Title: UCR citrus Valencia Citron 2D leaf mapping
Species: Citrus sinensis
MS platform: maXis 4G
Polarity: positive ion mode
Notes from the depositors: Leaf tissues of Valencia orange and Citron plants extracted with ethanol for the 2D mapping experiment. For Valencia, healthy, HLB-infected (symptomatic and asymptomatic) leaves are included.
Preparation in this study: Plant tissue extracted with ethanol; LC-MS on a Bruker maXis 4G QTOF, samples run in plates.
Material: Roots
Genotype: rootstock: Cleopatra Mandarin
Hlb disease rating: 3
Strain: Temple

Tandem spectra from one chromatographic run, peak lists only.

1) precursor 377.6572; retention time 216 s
strong (>30%): 377.6563
medium (5-30%): 354.6539 362.6526 368.6515 369.1521
weak (<5%): 363.6530 363.1494 354.1429 355.1572 353.6503

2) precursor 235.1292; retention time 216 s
strong (>30%): 235.1277
medium (5-30%): 87.0793 84.9610 187.0701 107.0870 216.9226 182.9982 212.9641 131.0870 161.1310

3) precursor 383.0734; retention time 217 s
strong (>30%): 105.0316 383.0759
medium (5-30%): 106.0342 370.8647 362.1623
weak (<5%): 120.0907 207.0647 121.0838 289.0744 87.0479

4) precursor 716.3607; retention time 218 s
strong (>30%): 716.3605 714.3838
medium (5-30%): 369.1752 169.1312 698.3489 207.0637 518.2689 197.1291 355.1212 385.1311

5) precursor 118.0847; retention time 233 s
strong (>30%): 118.0845

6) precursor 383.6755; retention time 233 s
strong (>30%): 383.6749
medium (5-30%): 374.6712
weak (<5%): 375.1711 368.6716 304.1302 369.6786 360.6759 313.1383 375.6796 361.1674

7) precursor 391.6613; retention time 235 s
strong (>30%): 391.6630
medium (5-30%): 382.6566 279.1425 130.0636 258.1195 383.1608 169.0109 369.6531 256.1385 330.0843

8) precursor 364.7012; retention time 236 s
strong (>30%): 86.0951
medium (5-30%): 332.1764 185.0926 136.0755 165.0858 261.1474 290.1178 318.8937 339.1650 87.0982

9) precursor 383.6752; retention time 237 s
strong (>30%): 383.6750
medium (5-30%): 374.6724 130.0619 375.1765
weak (<5%): 369.1746 368.6666 258.7937 340.6807 293.1128 204.0368

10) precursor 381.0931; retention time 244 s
strong (>30%): 381.0955
medium (5-30%): 366.0704 241.0734 201.1623 379.2192 331.0535 296.8896 331.1198 191.1061 170.9901

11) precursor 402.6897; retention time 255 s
strong (>30%): 402.6888
medium (5-30%): 130.0630
weak (<5%): 338.1571 388.6901 395.6898 339.1584 353.1621 275.1316 254.0784 389.1779

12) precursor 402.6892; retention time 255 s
strong (>30%): 402.6891
medium (5-30%): 130.0642
weak (<5%): 388.6912 131.0683 353.1557 389.1866 170.0603 338.1598 338.6625 339.1542

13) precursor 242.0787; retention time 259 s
strong (>30%): 242.0805
medium (5-30%): 227.0540 226.1798 200.0687 131.0483 230.9135 239.9327 171.0631 130.9989 177.1339

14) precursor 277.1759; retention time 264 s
strong (>30%): 277.1747 234.9488
medium (5-30%): 252.9594 99.9853 236.9492 216.9417 266.9467 234.0587 131.9898 217.1218

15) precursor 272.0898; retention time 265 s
strong (>30%): 272.0926 257.0681
medium (5-30%): 258.0661 202.0843 152.0293 183.0588 242.0436 107.0859 200.0448 214.0459

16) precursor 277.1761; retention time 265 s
strong (>30%): 277.1729 234.9512
medium (5-30%): 259.0912 213.9207 237.9511 258.9753 229.9962 252.9657 216.9404 81.0704

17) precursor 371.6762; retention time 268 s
strong (>30%): 371.6755
medium (5-30%): 349.6626 327.1586
weak (<5%): 350.1603 340.6595 363.1662 335.6630 299.1361 327.1297 276.1235

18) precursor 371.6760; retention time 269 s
strong (>30%): 371.6762
medium (5-30%): 349.6642 327.1596
weak (<5%): 328.6566 340.6553 216.9642 350.1673 363.1729 235.1127 314.6612

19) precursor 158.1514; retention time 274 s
strong (>30%): 158.1520
medium (5-30%): 125.0046 142.9783 125.9726 124.9730 142.9552 97.0058 143.0080 133.9751
weak (<5%): 97.9672

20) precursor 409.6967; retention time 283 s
strong (>30%): 409.6961
medium (5-30%): 130.0636
weak (<5%): 395.6994 360.1820 396.1957 339.1632 345.1689 367.1987 170.0559 331.6709

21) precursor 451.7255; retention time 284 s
strong (>30%): 451.7257
medium (5-30%): 402.7036 437.7319
weak (<5%): 130.0622 235.0906 403.2030 402.2164 410.2063 345.6646 318.1379

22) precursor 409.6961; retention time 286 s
strong (>30%): 409.6971
medium (5-30%): 130.0633
weak (<5%): 388.8911 283.1324 395.7126 331.6690 367.6928 374.1798 396.2020 239.1436

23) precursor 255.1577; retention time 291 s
strong (>30%): 195.1351 255.1574 151.1449
medium (5-30%): 234.9389 252.9581 149.1306 196.1386 217.0393 139.0742 188.0230

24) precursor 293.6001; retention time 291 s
strong (>30%): 282.0906 137.0558 252.1461 251.0673 262.9399 149.1301 74.9743 219.1303 273.0762 201.0273

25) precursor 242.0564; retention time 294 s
strong (>30%): 204.0161 201.0507 222.9858 233.0500 210.0364 231.0219 145.0610 212.0359
medium (5-30%): 220.0516 175.0344

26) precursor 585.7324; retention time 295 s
strong (>30%): 585.7338
medium (5-30%): 130.0654
weak (<5%): 170.0576 584.1431 136.0740 159.0914 537.2263 485.0404 579.2400 513.7007

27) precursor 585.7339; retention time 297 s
strong (>30%): 585.7316
medium (5-30%): 520.6591 506.8144 523.7470 389.8451 399.8234 449.5003 522.8082 576.7238 367.8780

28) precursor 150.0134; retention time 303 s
strong (>30%): 150.0156
medium (5-30%): 128.0172 133.0875 118.0075 131.1028 137.0974

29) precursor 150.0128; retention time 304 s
strong (>30%): 150.0135
medium (5-30%): 138.0211 81.0689 122.0167 139.0396 123.0110

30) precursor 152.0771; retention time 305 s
strong (>30%): 150.0731 129.0552 138.9920 120.0522 138.0633 133.0587 86.9910 141.0636 97.9896 107.0852

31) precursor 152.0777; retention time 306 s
strong (>30%): 129.0599 141.0702 150.0746 120.0585 127.0528 128.0134 147.0224 111.0525 110.0372 133.0521

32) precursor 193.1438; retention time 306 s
strong (>30%): 83.0706 84.0793
medium (5-30%): 110.1029 121.0871 161.0905 184.0514 178.0545 152.0224 128.0536 138.1244

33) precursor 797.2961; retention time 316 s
strong (>30%): 395.1657 425.1165
medium (5-30%): 396.1690 395.0754
weak (<5%): 426.1272 410.0926 403.1423 594.1619 643.0175 396.0703

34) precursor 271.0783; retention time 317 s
strong (>30%): 251.0402 233.0402 196.1471 258.0781 259.7459 242.0497 254.1133 246.0560 81.0699 247.0856

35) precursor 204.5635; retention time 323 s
strong (>30%): 192.0373 193.0585 170.0398 191.0530
medium (5-30%): 146.9601 194.0585 161.0315 116.0119 141.9842 181.0043

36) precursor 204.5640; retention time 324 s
strong (>30%): 192.0336 181.0289 114.9673 152.0306 190.0669 179.0454 185.0571
medium (5-30%): 182.0910 183.0563 164.0298

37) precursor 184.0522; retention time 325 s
strong (>30%): 170.0383 179.0430 182.0494
medium (5-30%): 174.9709 128.0600 147.0784 95.0897 155.0829 161.0336 146.0286

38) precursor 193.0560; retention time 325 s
strong (>30%): 170.0413 179.0450 193.0565
medium (5-30%): 161.0390 133.0246 135.0482 115.0427 134.0156 175.0364 143.0243

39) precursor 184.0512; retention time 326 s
strong (>30%): 170.0418 179.0470
medium (5-30%): 182.0539 159.9705 171.0423 141.9563 161.0416 134.9793 98.9981 173.9319

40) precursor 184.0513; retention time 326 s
strong (>30%): 170.0413 161.0331 179.0454
medium (5-30%): 141.9596 182.0454 171.0445 173.0397 159.9586 143.0239 180.9846

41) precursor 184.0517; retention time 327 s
strong (>30%): 170.0409 161.0345
medium (5-30%): 184.0514 179.0457 152.0277 133.0371 182.0501 162.1545 172.0332 156.1380

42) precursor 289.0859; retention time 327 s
strong (>30%): 266.0710 275.0752 257.0661 229.0842
medium (5-30%): 251.0638 248.0596 175.0388 183.0792 152.0308 285.0445

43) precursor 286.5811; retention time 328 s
strong (>30%): 275.0753 266.0685
medium (5-30%): 229.0877 257.0619 248.0542 175.0384 201.0914 273.0739 211.0735 285.0398

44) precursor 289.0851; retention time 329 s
strong (>30%): 275.0730 266.0678 257.0632
medium (5-30%): 229.0831 251.0654 285.0414 175.0374 248.0599 269.0769 170.0395

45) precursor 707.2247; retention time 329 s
strong (>30%): 251.0668 269.0764
medium (5-30%): 479.1445 476.1356 252.0703 480.1471 371.1031 270.0800 266.0712
weak (<5%): 380.1060

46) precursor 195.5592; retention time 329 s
strong (>30%): 170.0401 161.0349 179.0443
medium (5-30%): 193.0570 182.0502 152.0321 184.0485 129.0680 135.0443 143.0234

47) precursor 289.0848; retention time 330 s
strong (>30%): 275.0729 266.0699
medium (5-30%): 251.0655 229.0835 257.0661 211.0741 175.0399 269.0784 185.0569 276.0727

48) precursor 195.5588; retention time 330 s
strong (>30%): 193.0553 170.0405 161.0353 179.0419
medium (5-30%): 152.0290 182.0513 184.0525 173.0425 174.9740 143.0250

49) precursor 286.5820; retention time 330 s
strong (>30%): 275.0756 266.0638 229.0854
medium (5-30%): 214.0059 258.0419 275.0407 175.0368 273.0731 213.0658 161.0326

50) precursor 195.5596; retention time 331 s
strong (>30%): 161.0363 170.0420 179.0449 193.0548 184.0509 174.9677
medium (5-30%): 135.0463 143.0181 152.0251 177.0049

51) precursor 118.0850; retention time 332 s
strong (>30%): 118.0835
medium (5-30%): 115.5015 101.0778

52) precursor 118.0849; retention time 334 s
strong (>30%): 118.0851
medium (5-30%): 118.1202 118.0483

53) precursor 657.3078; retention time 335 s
strong (>30%): 657.3084
medium (5-30%): 413.1771 453.2142 227.0882
weak (<5%): 454.2103 245.1316 415.1837 414.1847 462.7708 229.0888

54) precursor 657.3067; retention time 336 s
strong (>30%): 657.3087
medium (5-30%): 413.1771 267.1198 453.2089
weak (<5%): 245.1344 414.1794 454.2074 227.0908 490.1576 170.0470

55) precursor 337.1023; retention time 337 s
strong (>30%): 337.1065
medium (5-30%): 261.0592 245.1438 244.0968 187.0997 101.0571 312.9277 222.9803 111.0413 204.0357

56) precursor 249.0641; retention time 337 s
strong (>30%): 197.0278 229.0325 227.0288 166.0052 191.9476 206.0268 226.0432 238.0143 191.0657 228.0410

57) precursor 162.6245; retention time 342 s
strong (>30%): 103.0530 152.9413 105.0336 115.9996 151.0644 131.0567 147.0879 133.9803 139.0575

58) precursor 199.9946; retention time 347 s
strong (>30%): 194.0508 185.0437
medium (5-30%): 197.0569 158.0045 185.0824 199.9967 176.9720 179.0263 194.9911 157.9802

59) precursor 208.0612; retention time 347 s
strong (>30%): 185.0451 208.0640 194.0495
medium (5-30%): 184.9683 162.0107 199.0560 152.0609 196.0398 155.0184 171.0343

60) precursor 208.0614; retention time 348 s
strong (>30%): 185.0454 194.0493
medium (5-30%): 192.0444 199.0592 143.9960 206.0591 184.9637 176.0386 160.0277 197.0554

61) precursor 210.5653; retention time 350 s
strong (>30%): 185.0466 194.0498
medium (5-30%): 208.0635 197.0529 84.9600 186.9602 134.9425 142.9847 147.1400 179.0195

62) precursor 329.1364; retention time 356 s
strong (>30%): 245.0795 329.1395 227.0698
medium (5-30%): 246.0830 327.1549 175.0359 228.0735 185.0561 199.0398 85.0626

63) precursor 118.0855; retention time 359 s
strong (>30%): 118.0842
medium (5-30%): 118.1237 118.0498 117.0727

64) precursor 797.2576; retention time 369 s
strong (>30%): 281.0775 539.1655
medium (5-30%): 299.0874 282.0777 540.1675
weak (<5%): 300.0898 281.0248 322.1183 541.1682 670.8045

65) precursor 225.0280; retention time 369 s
strong (>30%): 141.0128 211.0149 212.0160 202.0132 225.0289 214.0247
medium (5-30%): 223.0273 142.0152 202.9899 184.2231

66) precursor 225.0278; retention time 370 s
strong (>30%): 141.0135 211.0168 223.0269 202.0130 212.0157
medium (5-30%): 146.0280 214.0226 203.0120 142.0218 126.0115

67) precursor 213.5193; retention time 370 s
strong (>30%): 211.0181 141.0120 202.0123
medium (5-30%): 143.9929 126.0106 84.9579 168.9738 142.9705 166.0283 161.9887

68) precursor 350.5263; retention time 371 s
strong (>30%): 339.0169 195.0252 348.0193 340.0142 140.0293 349.0215 232.0118
medium (5-30%): 250.0138 341.0117 308.8995

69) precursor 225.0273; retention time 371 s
strong (>30%): 211.0176 202.0118 141.0125 225.0309 203.0157 214.0152
medium (5-30%): 142.0154 184.9669 113.9621 183.0670

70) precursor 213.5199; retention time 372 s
strong (>30%): 141.0117 84.9582 211.0199 202.0147 125.9800 126.0068
medium (5-30%): 143.9965 183.9920 199.9666 211.1482

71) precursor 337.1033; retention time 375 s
strong (>30%): 337.1046
medium (5-30%): 217.1120 335.2590 314.9248 287.9258 318.9105 309.8980 294.9272 269.9153 312.9094

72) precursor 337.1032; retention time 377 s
strong (>30%): 337.1024
medium (5-30%): 312.9268 296.9106 334.8817 330.9201 293.9046 335.2133 308.9104 194.9129 304.0826

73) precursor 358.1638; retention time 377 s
strong (>30%): 329.8859 288.9163 270.9189 326.8688 325.2132 153.9827 317.1818 301.0727 335.9498 279.8881

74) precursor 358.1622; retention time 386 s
strong (>30%): 358.1659
medium (5-30%): 317.1765 261.2237 194.0354 353.1676 311.0617 269.9248 321.8485 79.0553 337.2254

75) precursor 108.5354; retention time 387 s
strong (>30%): 98.5111
medium (5-30%): 97.5009 97.5115 87.0002 105.0125
weak (<5%): 87.0276

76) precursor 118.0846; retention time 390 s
strong (>30%): 118.0846
medium (5-30%): 104.0337 115.9580

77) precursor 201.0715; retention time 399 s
strong (>30%): 178.0575 176.9798
medium (5-30%): 187.0611 201.0730 186.0878 186.1518 178.1656 168.0757 99.0134 169.0625

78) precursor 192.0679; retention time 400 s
strong (>30%): 178.0564 190.0684 187.0633
medium (5-30%): 172.0520 148.0469 185.0767 170.8081 174.0563 155.0808 187.0415

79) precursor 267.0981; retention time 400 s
strong (>30%): 267.0965
medium (5-30%): 245.0950 230.9340 149.1266 261.9969 202.9677 236.0904 235.0830 264.9353 247.1657

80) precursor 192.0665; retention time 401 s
strong (>30%): 178.0576 187.0617
medium (5-30%): 190.0654 169.0530 187.0385 132.0147 185.0549 188.9718 178.1159 171.0211

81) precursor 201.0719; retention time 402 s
strong (>30%): 176.9727 181.9858 158.9677
medium (5-30%): 186.0894 199.0696 150.9863 196.9950 128.9512 197.0098 106.9930

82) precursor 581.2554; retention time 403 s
strong (>30%): 581.2548
medium (5-30%): 579.2509 337.1023
weak (<5%): 395.1744 508.9100 450.5486 478.8458 355.1323 536.0780 556.9019

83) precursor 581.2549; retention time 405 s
strong (>30%): 581.2563 337.1014
medium (5-30%): 579.2534 348.8009 415.1858 519.7595 299.1781 405.9764 430.8336 393.8254

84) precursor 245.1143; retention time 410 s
strong (>30%): 245.1158
medium (5-30%): 157.1047 116.0622 187.0401 221.1475 194.9698 191.9458 189.0452 119.0475 235.0741

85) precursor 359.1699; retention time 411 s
strong (>30%): 359.1717
medium (5-30%): 339.4202 143.1103 257.1115 346.8818 146.1099 288.8730 269.9133 311.0489 177.0064

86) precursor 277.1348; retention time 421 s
strong (>30%): 277.1366 149.0146
medium (5-30%): 99.9884 252.9614 131.0003 156.0295 263.0663 267.1596 191.0261 250.1481

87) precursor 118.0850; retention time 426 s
strong (>30%): 118.0858
medium (5-30%): 94.1429 98.5113 105.5352 105.5197 101.5826

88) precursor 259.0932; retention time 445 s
strong (>30%): 259.0943
medium (5-30%): 252.9504 229.0470 205.0490 254.9438 244.0635 227.0687 134.9275
weak (<5%): 228.0732 201.1081

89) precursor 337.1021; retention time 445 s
strong (>30%): 337.1048
medium (5-30%): 295.9236 198.1366 272.8785 236.1255 98.9755 310.9269 281.8902 134.1053 276.7954

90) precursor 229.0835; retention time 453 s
strong (>30%): 229.0832
medium (5-30%): 175.0352 213.0559 201.0527 145.0660 176.0417 187.0399 192.1258 147.0346 201.0909

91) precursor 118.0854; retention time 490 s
strong (>30%): 118.0855
medium (5-30%): 96.9944

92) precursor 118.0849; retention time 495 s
strong (>30%): 118.0842
medium (5-30%): 96.9989 99.0455

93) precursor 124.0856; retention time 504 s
strong (>30%): 124.0857
medium (5-30%): 84.9586
weak (<5%): 120.9793

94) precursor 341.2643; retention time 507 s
strong (>30%): 341.2665
medium (5-30%): 205.1913 281.0846 124.1175 250.9266 323.3076 210.9318 265.1368 263.9897 112.9823

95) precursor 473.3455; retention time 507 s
strong (>30%): 473.3434
medium (5-30%): 436.5118 277.1792 443.8526 237.0889 313.8286 471.3492 109.0660 396.8496 382.3601

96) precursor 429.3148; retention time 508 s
strong (>30%): 429.3171
medium (5-30%): 270.9302 405.8633 336.0421 409.3302 376.3704 101.0713 410.8791 363.3254 395.8475

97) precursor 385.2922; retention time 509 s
strong (>30%): 385.2913
medium (5-30%): 316.8920 121.9054 363.9197 323.8812 339.9851 351.9132 263.0133 298.8521 178.9581

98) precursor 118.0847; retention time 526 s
strong (>30%): 118.0848
medium (5-30%): 76.9273 104.0361
weak (<5%): 99.0007 112.9515

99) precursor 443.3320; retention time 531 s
strong (>30%): 443.3342
medium (5-30%): 403.1873 404.1943 381.2051
weak (<5%): 387.3130 189.1626 381.8549 204.9365 128.0640 271.0521

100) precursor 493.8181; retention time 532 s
strong (>30%): 493.8203
weak (<5%): 479.8437 423.2722 310.1961 297.6987 181.1732 478.8673 279.1679 360.1035 303.1735
